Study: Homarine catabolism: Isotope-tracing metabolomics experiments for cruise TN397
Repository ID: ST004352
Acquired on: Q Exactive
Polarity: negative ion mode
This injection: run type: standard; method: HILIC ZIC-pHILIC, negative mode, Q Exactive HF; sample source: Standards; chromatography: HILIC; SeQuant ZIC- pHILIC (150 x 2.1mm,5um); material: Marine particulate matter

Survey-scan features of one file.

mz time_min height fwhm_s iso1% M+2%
120.019 10.70 1.4e5 6 - -
160.051 10.70 1.3e5 26 - -
96.008 10.70 1.3e5 10 - -
200.094 10.70 1.2e5 11 - -
158.047 10.70 1.2e5 5 - -
201.078 10.70 1.1e5 10 - -
165.078 10.70 1.1e5 6 - -
127.050 10.70 1.0e5 11 - -
94.040 10.70 9.2e4 14 - -
225.089 10.70 8.9e4 7 - -
228.089 10.70 8.7e4 6 - -
156.056 10.70 8.6e4 6 - -
205.073 10.70 6.9e4 10 - -
203.093 10.70 6.6e4 28 - -
196.063 10.70 5.9e4 18 - -
143.035 10.70 5.5e4 17 - -
116.034 10.70 5.3e4 34 - -
239.106 10.70 5.1e4 31 - -
237.089 10.70 5.0e4 16 - -
155.036 10.70 4.7e4 15 - -
149.054 10.70 4.7e4 25 - -
255.100 10.70 4.5e4 10 - -
149.027 10.71 3.0e5 9 - -
93.033 10.71 2.2e5 164 - -
161.046 10.71 1.5e5 11 - -
184.062 10.71 1.4e5 10 - -
178.062 10.71 1.2e5 8 - -
93.020 10.71 8.8e4 11 - -
199.073 10.71 6.6e4 13 - -
176.057 10.71 6.4e4 10 - -
68.024 10.71 6.3e4 17 - -
141.066 10.71 5.9e4 7 - -
125.005 10.71 5.3e4 5 - -
135.019 10.71 5.2e4 14 - -
180.078 10.71 5.2e4 5 - -
182.047 10.71 5.0e4 5 - -
154.061 10.71 5.0e4 57 - -
218.105 10.71 4.8e4 7 - -
118.004 10.71 4.0e4 6 - -
243.100 10.73 5.4e4 15 - -
